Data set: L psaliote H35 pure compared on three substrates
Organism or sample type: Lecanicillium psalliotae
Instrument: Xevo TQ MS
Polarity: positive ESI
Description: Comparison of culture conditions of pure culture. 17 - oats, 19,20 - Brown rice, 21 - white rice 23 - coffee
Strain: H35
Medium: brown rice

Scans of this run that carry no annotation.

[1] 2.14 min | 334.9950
• 130.9579 34
• 146.0610 38
• 159.0805 41
• 166.0568 35
• 204.0779 32
• 206.1021 41
• 209.0378 32
• 212.9048 31
• 225.9867 39
• 232.9720 36
• 242.0692 31
• 243.1162 35
• 245.0399 57
• 254.0584 44
• 261.0371 34
• 264.9896 65
• 265.0303 48
• 293.0226 100
• 294.9771 61
• 295.9761 34
• 317.0269 36
• 318.0252 49

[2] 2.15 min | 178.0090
• 70.0700 21
• 96.9616 19
• 98.9613 32
• 122.0587 42
• 133.0513 82
• 134.1015 15
• 135.0760 14
• 136.0608 100
• 136.0734 17
• 137.9854 18
• 149.0265 18
• 149.0481 17
• 150.0764 35
• 151.0613 39
• 153.0232 29
• 153.0567 17
• 159.0554 14
• 159.0732 18
• 160.0410 16
• 162.0488 22
• 162.0829 23
• 165.0415 30

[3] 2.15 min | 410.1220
• 166.0863 9
• 174.0556 7
• 239.0877 9
• 272.9798 8
• 301.0262 12
• 301.0429 8
• 316.9720 9
• 321.0264 14
• 322.0232 7
• 325.8978 7
• 328.9707 29
• 329.9761 24
• 345.0194 100
• 345.2168 7
• 346.0205 18
• 346.9903 16
• 349.0109 13
• 353.2265 8
• 363.0322 23
• 369.9943 13
• 371.0262 10
• 377.0090 24

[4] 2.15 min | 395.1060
• 166.0549 21
• 183.0743 24
• 186.0110 55
• 204.1245 39
• 218.9950 30
• 250.9991 32
• 264.1059 46
• 289.0169 28
• 295.0105 41
• 303.0103 26
• 306.9889 47
• 321.0110 100
• 321.0284 51
• 321.2015 38
• 322.0237 20
• 322.9947 21
• 349.0146 30
• 353.2258 20
• 361.0075 30
• 363.0238 33
• 377.0061 73
• 378.0063 38

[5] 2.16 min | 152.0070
• 66.0432 4
• 70.9525 9
• 72.9340 4
• 72.9406 8
• 92.0535 3
• 100.0338 6
• 110.0392 7
• 111.0294 4
• 113.9637 42
• 114.9986 11
• 123.0477 9
• 123.0669 10
• 126.0458 7
• 127.1132 8
• 128.0355 5
• 133.0541 14
• 134.0581 58
• 135.0294 100
• 135.0580 5
• 136.0152 7
• 136.0345 7
• 137.0405 4

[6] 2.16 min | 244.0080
• 142.9910 32
• 157.0105 32
• 173.0179 23
• 173.1126 30
• 174.0612 29
• 181.0548 40
• 184.0182 100
• 185.0015 39
• 185.0130 23
• 195.0205 28
• 200.0661 33
• 201.0485 25
• 202.1115 26
• 203.0111 38
• 206.0431 24
• 219.0582 41
• 227.0535 51
• 228.0144 36
• 228.0495 28
• 228.0753 26
• 229.0505 27
• 230.1055 27

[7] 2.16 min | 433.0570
• 199.0115 7
• 257.0634 12
• 258.9854 6
• 259.0230 13
• 277.0276 10
• 293.0287 19
• 299.0519 4
• 302.9941 10
• 303.0119 20
• 305.0193 12
• 306.0523 5
• 309.0323 4
• 321.0164 66
• 322.0069 7
• 345.0204 4
• 349.0134 24
• 358.9971 11
• 377.0087 100
• 378.0121 12
• 389.0348 5
• 395.0082 8
• 417.0800 6

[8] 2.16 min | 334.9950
• 125.9662 29
• 146.0600 64
• 171.0216 44
• 183.0107 43
• 185.0009 40
• 190.9952 47
• 207.9688 42
• 211.0465 26
• 216.1374 44
• 223.0217 44
• 233.0382 24
• 235.9458 30
• 252.0092 100
• 276.9690 28
• 277.9732 28
• 278.0513 81
• 280.0411 25
• 291.1095 25
• 293.0233 72
• 302.9725 25
• 317.0308 70
• 328.9768 28

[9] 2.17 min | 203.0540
• 87.0036 22
• 113.9734 29
• 116.9743 32
• 116.9971 41
• 136.9829 30
• 142.1243 41
• 143.0258 24
• 146.0988 22
• 160.0394 52
• 160.0718 26
• 161.0810 40
• 163.0068 52
• 163.0955 39
• 164.0056 39
• 165.0142 42
• 172.0741 40
• 174.0736 46
• 178.0490 29
• 184.0410 35
• 186.0777 26
• 188.0293 100
• 189.0803 22

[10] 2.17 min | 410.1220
• 226.0739 10
• 300.9869 14
• 301.0349 25
• 302.0320 16
• 303.0303 10
• 305.0118 18
• 305.0298 14
• 315.0446 16
• 317.0193 11
• 321.0227 12
• 322.0281 23
• 327.2117 17
• 328.9697 52
• 345.0195 100
• 346.0219 35
• 363.0302 23
• 364.0431 15
• 369.9947 36
• 371.0014 13
• 371.9887 11
• 373.0642 10
• 377.0043 39

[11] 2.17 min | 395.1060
• 171.0553 27
• 213.0052 25
• 219.0237 30
• 249.0219 38
• 266.0836 26
• 293.0201 33
• 295.0451 45
• 301.0127 37
• 301.0366 62
• 305.0244 30
• 306.9957 33
• 307.0505 35
• 307.0845 31
• 312.0146 27
• 317.0072 54
• 317.0282 26
• 321.0213 100
• 349.0038 70
• 361.0199 38
• 361.0497 25
• 377.0076 75
• 377.0341 39

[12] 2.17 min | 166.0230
• 66.0385 85
• 82.0288 37
• 83.9272 21
• 96.9628 19
• 102.0526 20
• 105.0068 25
• 109.0537 24
• 110.0309 37
• 123.0436 21
• 124.0357 31
• 126.9595 20
• 128.9523 89
• 129.0110 100
• 135.9977 40
• 137.0279 23
• 138.0459 19
• 139.0429 37
• 147.0174 30
• 149.0417 29
• 150.0536 72
• 151.0466 60
• 152.0470 19

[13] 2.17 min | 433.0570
• 257.0527 15
• 257.0669 8
• 277.0311 7
• 293.0161 9
• 293.0331 14
• 303.0082 13
• 305.0258 18
• 321.0205 89
• 331.0211 8
• 345.0234 6
• 349.0176 22
• 350.0915 7
• 358.9926 16
• 367.0211 7
• 373.0464 7
• 377.0078 100
• 378.0209 18
• 378.0897 7
• 395.0180 20
• 415.0534 17
• 415.0721 8
• 418.0453 7

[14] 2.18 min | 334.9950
• 150.0587 38
• 185.0456 39
• 204.0877 41
• 209.9572 70
• 223.0119 100
• 231.1631 65
• 249.0340 61
• 252.0459 54
• 256.9467 67
• 265.0172 62
• 269.9968 59
• 275.9621 40
• 276.9569 40
• 276.9737 83
• 279.0433 75
• 289.1724 95
• 293.0184 70
• 294.0656 86
• 295.0057 50
• 295.9903 77
• 297.0477 50
• 317.0242 84

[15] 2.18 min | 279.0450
• 119.0358 3
• 136.0620 100
• 137.0654 3
• 196.9532 4
• 201.0445 5
• 214.9642 1
• 237.9798 5

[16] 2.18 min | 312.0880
• 136.0604 4
• 137.0623 2
• 153.0783 2
• 162.0795 10
• 163.0582 3
• 171.0763 3
• 180.0878 100
• 181.0914 8
• 191.0314 1
• 207.0211 1
• 241.0178 1
• 249.0303 1
• 249.1230 2
• 251.0539 2
• 252.0611 1
• 265.0603 1
• 273.0583 1
• 275.0501 1
• 275.1000 1
• 293.0252 2
• 294.0641 1

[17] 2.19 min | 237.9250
• 101.0173 14
• 126.9968 56
• 134.0676 14
• 148.0783 15
• 154.9840 13
• 162.0500 16
• 167.0075 14
• 171.9636 16
• 180.9713 32
• 183.0322 25
• 191.0531 72
• 195.9345 18
• 196.9990 34
• 197.0407 17
• 198.9825 100
• 199.0191 21
• 199.9822 17
• 201.0308 17
• 205.9913 24
• 213.0372 24
• 222.0762 62
• 224.0909 16

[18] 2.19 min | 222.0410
• 97.9681 7
• 136.0633 15
• 139.0395 3
• 140.9628 4
• 142.9048 6
• 150.0541 3
• 152.9764 4
• 157.0072 8
• 161.0795 6
• 166.9931 4
• 181.9891 4
• 182.0426 3
• 183.0209 3
• 183.9234 3
• 183.9343 3
• 185.0016 44
• 186.0769 7
• 203.0127 7
• 204.0883 100
• 205.0866 8
• 205.1008 3
• 207.0316 5

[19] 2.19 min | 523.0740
• 187.0549 18
• 280.0536 25
• 289.0306 20
• 300.0147 34
• 300.9470 25
• 320.0666 21
• 335.0271 21
• 345.9849 22
• 357.9812 18
• 380.0191 20
• 401.0416 55
• 412.4741 19
• 415.0586 100
• 416.0713 21
• 433.0706 99
• 434.0641 69
• 445.0320 40
• 458.0496 21
• 459.0730 18
• 487.0138 20
• 504.0385 79
• 506.9989 19

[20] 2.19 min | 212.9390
• 78.9983 12
• 93.9384 12
• 115.0801 12
• 116.1057 13
• 131.9282 11
• 142.9094 23
• 152.9741 26
• 152.9830 52
• 154.9939 24
• 156.0355 11
• 156.0650 17
• 170.9858 42
• 171.0090 41
• 171.0266 13
• 172.0109 34
• 172.0543 17
• 173.0031 100
• 173.0359 13
• 173.9878 21
• 188.9972 43
• 194.0779 13
• 198.9758 21

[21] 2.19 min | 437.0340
• 185.0039 10
• 203.0147 17
• 225.0310 32
• 243.0467 27
• 245.0252 15
• 253.0303 30
• 257.0609 100
• 258.0638 8
• 269.0232 13
• 283.0411 16
• 285.0515 27
• 287.0403 12
• 297.0165 9
• 301.0475 14
• 303.0075 16
• 308.1019 8
• 321.0104 22
• 321.0274 15
• 329.0464 13
• 359.0103 7
• 367.7892 8
• 377.0071 68

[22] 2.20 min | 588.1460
• 136.0606 20
• 259.0639 5
• 260.0801 8
• 261.0604 5
• 270.0360 3
• 288.0749 7
• 293.0230 4
• 293.0374 3
• 321.0257 4
• 378.2040 4
• 438.0739 5
• 446.0765 3
• 456.0794 100
• 457.0787 27
• 458.0778 3
• 459.0091 6
• 486.0059 6
• 508.0714 3
• 529.0307 3
• 531.0754 4
• 559.0619 3
• 573.2548 6

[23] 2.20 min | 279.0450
• 136.0620 100
• 137.0628 5
• 196.9516 2
• 201.0456 9
• 202.0539 2
• 208.0843 1
• 237.9713 1
• 237.9839 2

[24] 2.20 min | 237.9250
• 124.0395 25
• 126.9978 27
• 138.9440 14
• 143.0311 18
• 146.0518 31
• 153.0018 16
• 153.0155 47
• 154.9863 18
• 155.0328 23
• 178.0705 26
• 180.0655 27
• 180.9730 40
• 183.0255 14
• 192.0895 41
• 195.9310 22
• 196.9643 24
• 197.0000 40
• 198.0390 31
• 198.9825 100
• 199.0209 18
• 200.0526 35
• 219.0160 21

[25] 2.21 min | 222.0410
• 97.9674 4
• 136.0618 15
• 137.0485 3
• 140.9624 1
• 141.9648 2
• 142.9058 2
• 150.0548 2
• 160.0285 1
• 161.0792 4
• 163.0340 1
• 166.9916 2
• 176.0910 2
• 181.9935 2
• 183.9318 3
• 185.0017 11
• 186.0762 7
• 187.0770 2
• 193.0483 2
• 203.0139 4
• 204.0882 100
• 205.0891 13
• 206.0897 2

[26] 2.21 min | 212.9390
• 99.0011 40
• 113.0175 15
• 116.1073 18
• 145.0045 15
• 152.9753 100
• 155.0000 30
• 155.0269 15
• 156.0138 19
• 159.0302 29
• 169.0526 16
• 170.9861 51
• 170.9950 18
• 171.0261 19
• 171.9887 44
• 172.9773 18
• 173.0013 87
• 188.0310 28
• 194.0444 75
• 194.0825 18
• 197.0144 19
• 198.9831 15
• 199.0322 16

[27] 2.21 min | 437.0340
• 225.0338 30
• 227.0377 9
• 231.0047 17
• 239.0144 9
• 243.0416 24
• 243.1269 9
• 249.0479 8
• 253.0260 14
• 257.0588 100
• 269.0334 8
• 271.0352 12
• 277.0271 8
• 285.0567 24
• 293.0212 16
• 301.0458 12
• 308.1367 8
• 321.0221 42
• 322.0195 9
• 358.9946 12
• 375.0399 18
• 377.0065 65
• 378.0037 30

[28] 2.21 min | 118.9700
• 67.0307 39
• 78.9955 49
• 79.0481 30
• 91.0468 31
• 93.0542 100
• 95.0493 29
• 103.0516 35

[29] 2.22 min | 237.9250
• 110.9809 24
• 125.0522 43
• 136.0737 29
• 136.9802 33
• 155.0307 14
• 156.9599 25
• 164.0807 16
• 178.0745 19
• 180.9700 69
• 183.9345 12
• 192.0698 21
• 197.0078 25
• 197.0390 28
• 198.0298 19
• 198.9813 100
• 199.0190 39
• 199.0319 21
• 200.0438 32
• 222.0758 59
• 223.0189 18
• 223.0340 16
• 224.1007 20

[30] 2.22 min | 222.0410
• 93.0692 2
• 97.9629 3
• 97.9710 7
• 136.0593 14
• 137.0465 3
• 140.9655 2
• 141.9581 4
• 142.9075 4
• 150.0565 7
• 161.0825 3
• 165.0544 3
• 176.0664 2
• 181.9840 2
• 183.9342 6
• 184.0149 2
• 184.9949 4
• 185.0079 4
• 186.0756 7
• 204.0874 100
• 205.0904 14
• 206.0752 3
• 207.0275 2

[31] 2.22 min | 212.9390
• 111.9614 15
• 116.1099 13
• 120.0007 12
• 129.0140 16
• 131.9315 24
• 152.9761 54
• 155.0023 38
• 156.0070 22
• 167.0301 19
• 170.9873 100
• 171.0258 24
• 171.0829 18
• 171.9893 21
• 172.0200 41
• 173.0124 28
• 174.0352 21
• 178.0878 13
• 188.0350 33
• 195.0675 15
• 196.0125 13
• 196.9998 20
• 198.0587 20

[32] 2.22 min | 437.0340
• 188.9969 19
• 203.0470 15
• 225.0334 27
• 227.0493 13
• 229.0246 11
• 243.0421 67
• 253.0288 13
• 257.0220 12
• 257.0587 100
• 271.0363 18
• 293.0246 11
• 303.0061 13
• 304.1381 12
• 315.9546 12
• 321.0209 46
• 322.0195 13
• 329.0428 12
• 333.0258 20
• 358.9852 12
• 377.0085 79
• 378.0109 27
• 395.0157 11

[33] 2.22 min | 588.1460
• 136.0617 10
• 237.0008 2
• 259.0748 2
• 260.0777 3
• 271.0591 2
• 286.0577 1
• 288.0616 3
• 288.0746 5
• 289.0776 1
• 293.0313 2
• 321.0247 3
• 348.9959 1
• 356.8777 2
• 410.0678 2
• 433.0710 2
• 434.0844 1
• 438.0665 2
• 439.0565 1
• 456.0795 100
• 457.0829 22
• 458.0837 4
• 523.0615 1

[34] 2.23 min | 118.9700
• 91.0545 27
• 92.0226 100
• 93.0402 43
• 102.0089 27
• 103.0483 59
• 106.0680 52
• 117.0493 23
• 117.0587 100

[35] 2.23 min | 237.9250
• 83.0147 40
• 122.0516 18
• 136.0670 27
• 136.0785 60
• 136.9784 36
• 151.9811 20
• 152.0604 36
• 154.9933 24
• 156.0271 45
• 178.0710 40
• 180.0633 90
• 180.9718 44
• 196.0458 19
• 196.0555 23
• 197.0032 21
• 197.0170 37
• 198.0341 18
• 198.9882 59
• 199.9879 21
• 200.0117 82
• 202.0916 19
• 222.0745 100

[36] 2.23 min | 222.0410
• 97.9671 27
• 136.0643 13
• 140.9643 9
• 141.9594 13
• 142.9032 14
• 144.8650 17
• 159.9696 12
• 165.0382 7
• 165.0636 8
• 166.9891 11
• 180.0657 16
• 181.0046 8
• 182.9869 12
• 183.0258 24
• 183.9334 34
• 184.9996 28
• 191.0589 10
• 197.0395 7
• 204.0861 100
• 205.0886 8
• 206.0462 10
• 206.0807 27

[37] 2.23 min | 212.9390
• 112.1107 39
• 116.1087 61
• 125.9550 33
• 128.0287 100
• 129.0104 27
• 146.0372 46
• 151.0165 27
• 152.9761 84
• 153.9784 44
• 154.9945 44
• 155.0497 39
• 161.0395 47
• 170.9863 71
• 171.0239 94
• 172.0157 34
• 172.0241 45
• 173.0003 81
• 174.0292 47
• 174.0395 46
• 188.0480 45
• 194.0827 21
• 195.9985 22

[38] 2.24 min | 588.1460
• 136.0612 13
• 162.0393 3
• 237.0089 1
• 252.0444 2
• 259.0580 1
• 259.0706 3
• 260.0731 3
• 261.0653 3
• 286.0535 1
• 288.0735 7
• 289.0712 1
• 293.0241 2
• 321.0204 5
• 348.0590 2
• 401.0083 1
• 410.0663 2
• 428.0864 1
• 438.0675 2
• 456.0792 100
• 457.0819 25
• 458.0818 5
• 529.2780 2

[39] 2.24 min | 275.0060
• 83.0131 3
• 135.0435 3
• 154.0791 2
• 170.0411 2
• 182.0789 2
• 186.0547 2
• 187.9033 2
• 191.0321 100
• 192.0302 7
• 192.0431 5
• 193.9084 2
• 201.0473 14
• 213.1810 2
• 215.9568 5
• 229.0501 4
• 230.0076 4
• 232.9987 3
• 233.9609 3
• 236.9933 4
• 238.0379 2
• 247.0571 7
• 260.1083 2

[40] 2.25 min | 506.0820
• 128.0705 47
• 321.0153 21
• 335.0473 33
• 336.0137 47
• 349.0162 20
• 361.9746 25
• 374.1435 92
• 419.0591 84
• 428.0158 33
• 428.0550 39
• 441.0337 22
• 442.0681 72
• 443.0636 42
• 445.0472 46
• 445.1002 31
• 460.0848 65
• 461.0931 31
• 488.0791 100
• 489.0233 23
• 489.0876 54
• 490.0548 52
• 497.0713 23

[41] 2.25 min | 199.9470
• 84.0865 20
• 106.9884 66
• 114.0472 16
• 116.9777 51
• 126.0075 9
• 128.0282 21
• 140.0699 10
• 146.0930 10
• 156.0313 12
• 157.0082 9
• 157.9862 29
• 158.0023 21
• 161.9790 12
• 163.0147 11
• 163.0247 18
• 163.0405 100
• 173.0869 16
• 182.0114 10
• 182.0482 14
• 185.0383 16
• 186.0371 27
• 186.0912 17

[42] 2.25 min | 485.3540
• 102.0900 10
• 136.0574 5
• 164.0386 6
• 184.1722 15
• 199.9970 4
• 202.1061 5
• 214.0358 5
• 275.9868 4
• 291.0113 5
• 302.1968 11
• 336.0264 8
• 347.0958 3
• 358.2110 4
• 361.0045 3
• 376.3917 3
• 403.9800 4
• 414.0782 4
• 424.0534 4
• 442.0781 6
• 444.0529 12
• 451.0158 4
• 485.3565 100

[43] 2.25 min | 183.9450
• 68.9957 13
• 72.9394 8
• 97.9697 73
• 98.0167 27
• 98.9723 14
• 113.9623 11
• 121.9911 20
• 125.0184 10
• 127.0383 9
• 128.0268 12
• 133.0307 9
• 138.0098 15
• 141.0541 12
• 141.9634 15
• 144.0216 11
• 146.0408 100
• 163.0402 17
• 164.0446 14
• 165.0191 11
• 165.0490 12
• 170.0443 9
• 182.0114 35

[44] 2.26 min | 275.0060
• 83.0121 4
• 162.0718 3
• 173.0580 6
• 173.9397 5
• 181.0070 5
• 188.8955 4
• 191.0332 100
• 192.0346 10
• 194.9581 4
• 201.0277 12
• 201.0401 21
• 201.0530 7
• 219.0679 5
• 233.0365 4
• 233.9630 5
• 234.0024 6
• 234.0331 6
• 236.0015 7
• 247.0552 4
• 256.9971 4
• 257.0471 4
• 260.1005 7

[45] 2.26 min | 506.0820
• 128.0733 20
• 180.0864 38
• 231.9879 34
• 234.0043 100
• 257.0221 31
• 271.0531 17
• 314.2831 25
• 320.0750 15
• 336.0262 18
• 364.0386 18
• 374.1404 15
• 440.0021 17
• 442.0724 39
• 443.0661 20
• 445.0567 28
• 460.0861 21
• 471.0220 20
• 473.1085 25
• 488.0717 32
• 489.0776 22
• 490.0423 34
• 491.0975 16

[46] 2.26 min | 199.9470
• 79.0525 9
• 82.0281 19
• 121.9919 18
• 128.0218 17
• 128.0293 12
• 142.0370 37
• 143.0899 14
• 146.0244 22
• 146.0666 9
• 148.0603 11
• 157.0230 15
• 157.9930 8
• 160.0469 21
• 160.0558 9
• 161.0521 8
• 162.0761 37
• 163.0398 100
• 173.0735 19
• 176.0949 28
• 181.9754 9
• 185.0367 9
• 186.0264 8

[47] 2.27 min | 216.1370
• 88.0438 20
• 116.1061 63
• 141.0061 15
• 142.1402 39
• 151.9824 25
• 157.0022 16
• 161.1079 22
• 173.0583 18
• 174.0303 27
• 175.0041 19
• 175.0544 38
• 179.0257 100
• 184.0129 27
• 184.0942 15
• 187.0808 40
• 191.0699 28
• 192.0619 22
• 192.0845 21
• 199.0593 24
• 201.0412 41
• 201.1264 19
• 211.9632 15

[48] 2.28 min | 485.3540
• 84.0827 1
• 102.0916 6
• 166.1610 1
• 180.0835 3
• 184.1662 11
• 184.1740 6
• 185.1720 2
• 202.1049 2
• 208.0855 1
• 243.1168 2
• 302.1956 12
• 324.2207 2
• 333.0979 3
• 357.0673 2
• 357.1081 4
• 384.2662 2
• 385.2654 3
• 405.0466 2
• 439.2781 2
• 447.0988 1
• 451.1613 2
• 485.3594 100

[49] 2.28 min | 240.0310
• 62.0597 19
• 70.0641 37
• 102.0954 35
• 109.0333 18
• 141.0530 23
• 142.9116 19
• 151.9783 20
• 155.0143 45
• 156.0130 51
• 179.0558 19
• 180.0621 18
• 197.9285 33
• 198.1447 19
• 199.9988 87
• 202.0132 26
• 212.0926 33
• 221.0441 19
• 222.0376 24
• 222.0772 100
• 223.0241 43
• 223.0738 26
• 223.9221 32

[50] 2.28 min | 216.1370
• 81.0334 17
• 110.0622 25
• 116.1056 30
• 118.0625 22
• 130.0442 46
• 142.0149 23
• 146.0420 29
• 157.0577 17
• 159.0184 31
• 163.0263 45
• 174.0880 25
• 175.0063 100
• 175.0379 22
• 178.0660 82
• 188.0823 57
• 197.0444 23
• 197.0843 29
• 201.0129 17
• 201.0291 25
• 201.0474 65
• 201.0580 27
• 202.0356 54

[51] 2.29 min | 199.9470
• 101.0177 19
• 102.0943 27
• 113.0165 17
• 114.0102 14
• 121.0045 11
• 129.0758 11
• 138.0141 42
• 142.0445 100
• 142.9001 14
• 153.0655 9
• 154.0103 11
• 157.0279 11
• 160.0600 33
• 162.0763 48
• 163.0776 10
• 172.0685 25
• 174.0647 16
• 182.0014 26
• 183.0792 14
• 185.0314 12
• 186.0337 11
• 188.0623 9

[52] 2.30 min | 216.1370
• 116.1049 23
• 127.0521 23
• 141.0070 41
• 144.0665 39
• 146.0238 37
• 147.0009 27
• 149.0471 34
• 159.0801 31
• 162.0418 37
• 174.0551 45
• 175.0042 44
• 175.1012 26
• 176.0110 31
• 176.0548 29
• 177.0175 29
• 178.0524 32
• 188.0329 52
• 190.0573 26
• 201.0065 25
• 201.0436 100
• 202.0165 79
• 202.0529 40

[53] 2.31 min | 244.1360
• 81.0321 9
• 87.0387 15
• 87.0459 30
• 98.1000 5
• 102.0877 6
• 102.0960 7
• 103.0539 7
• 104.0716 27
• 114.0370 6
• 123.1194 10
• 128.1102 5
• 144.1020 100
• 170.1193 8
• 181.0472 14
• 181.1003 28
• 202.1055 11
• 205.0310 8
• 208.0121 6
• 211.0336 5
• 219.0652 7
• 225.0381 6
• 226.0581 7

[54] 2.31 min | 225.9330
• 87.0054 3
• 127.0494 2
• 142.9072 7
• 145.0652 3
• 154.0483 2
• 165.0507 3
• 169.0188 100
• 169.0652 5
• 169.9228 2
• 170.0168 9
• 170.0314 3
• 183.9304 4
• 184.0951 9
• 185.9929 2
• 186.0307 3
• 187.0298 37
• 189.0168 3
• 205.0432 4
• 208.0560 2
• 210.0401 10
• 210.0505 8
• 211.0340 4

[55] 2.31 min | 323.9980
• 152.0558 30
• 160.1116 100
• 181.9725 40
• 210.0667 37
• 223.0310 38
• 238.0370 29
• 242.0049 32
• 249.0522 79
• 264.0078 29
• 277.0300 27
• 280.0388 52
• 290.0616 35
• 291.0543 58
• 305.0363 38
• 305.0619 30
• 306.0043 63
• 306.0667 26
• 306.0955 83
• 307.0346 30
• 308.0779 39
• 308.1098 36
• 309.0613 29

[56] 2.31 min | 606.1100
• 252.9867 4
• 316.0175 6
• 337.0780 4
• 345.9620 5
• 345.9765 23
• 346.9788 6
• 360.0176 5
• 444.0831 12
• 454.0075 100
• 455.0023 17
• 455.0257 10
• 455.0440 9
• 456.0160 5
• 471.0012 9
• 472.0174 74
• 473.0233 23
• 474.0231 5
• 475.0341 4
• 475.1921 5
• 490.0503 7
• 498.0676 5
• 508.0549 4

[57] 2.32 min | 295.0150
• 120.0818 22
• 122.0686 37
• 136.0604 14
• 139.0976 48
• 149.0854 13
• 167.0944 14
• 180.9648 13
• 187.0306 13
• 192.0599 20
• 204.0511 25
• 222.0688 29
• 249.0452 20
• 251.0519 15
• 251.9754 14
• 252.9884 62
• 254.0277 17
• 254.0659 16
• 264.0703 92
• 266.1001 100
• 277.0424 18
• 279.0913 16
• 280.0565 16

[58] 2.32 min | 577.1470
• 252.9959 5
• 307.0111 21
• 332.0391 5
• 359.1385 5
• 375.0745 9
• 397.0555 7
• 424.0468 7
• 425.0525 100
• 425.9443 4
• 426.0609 23
• 427.0639 4
• 427.1769 7
• 442.0518 8
• 442.0734 4
• 443.0657 64
• 444.0701 25
• 445.1739 4
• 455.0685 7
• 460.0436 9
• 460.0723 13
• 461.0717 16
• 561.1100 8

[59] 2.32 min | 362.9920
• 100.9744 35
• 114.0100 25
• 139.1200 35
• 159.0892 47
• 204.1248 43
• 207.0705 21
• 232.0473 22
• 238.0619 22
• 254.1379 27
• 261.0363 24
• 264.0055 73
• 275.0093 24
• 290.0626 26
• 293.0226 30
• 318.0548 31
• 320.0816 34
• 321.0221 96
• 322.1273 100
• 324.0306 25
• 331.0192 23
• 345.0160 42
• 347.0856 24

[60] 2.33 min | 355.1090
• 70.0667 36
• 105.0761 25
• 142.1209 18
• 200.9592 22
• 211.0807 14
• 220.0885 19
• 229.0214 15
• 244.1280 32
• 246.0996 39
• 261.1391 24
• 265.0202 15
• 299.2032 17
• 313.0490 23
• 314.9939 25
• 317.0266 100
• 319.1008 26
• 321.0404 18
• 324.1592 18
• 337.0605 35
• 339.0368 21
• 339.0558 15
• 340.0838 49

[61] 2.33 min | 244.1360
• 87.0466 26
• 102.0925 42
• 123.1219 99
• 134.0688 23
• 181.0490 24
• 181.0927 100
• 181.1055 36
• 185.1320 52
• 186.1174 28
• 188.0326 29
• 188.0461 35
• 193.1382 31
• 198.1125 86
• 201.0203 36
• 206.0415 45
• 207.0900 30
• 208.0978 45
• 210.0401 25
• 211.0332 40
• 218.0663 50
• 227.2185 33
• 230.0647 21

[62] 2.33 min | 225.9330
• 81.0355 6
• 99.0019 6
• 99.8990 5
• 123.0420 10
• 125.0288 4
• 141.0261 5
• 142.9051 16
• 169.0187 100
• 170.0230 6
• 183.1884 4
• 183.9283 10
• 184.0947 14
• 185.0365 7
• 186.0744 6
• 187.0302 38
• 194.0815 4
• 205.0379 6
• 207.0275 5
• 207.0448 10
• 210.0468 13
• 211.0326 8
• 212.0913 5

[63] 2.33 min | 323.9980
• 124.0420 54
• 144.0385 46
• 154.9415 52
• 177.9935 51
• 194.1006 68
• 196.0283 57
• 210.0822 54
• 216.0034 88
• 217.0541 57
• 218.0673 72
• 221.0792 93
• 225.0486 79
• 242.9577 70
• 264.0109 60
• 282.0777 100
• 285.0600 65
• 290.0733 49
• 291.0659 64
• 295.0392 52
• 305.0281 62
• 308.0771 50
• 309.1445 54
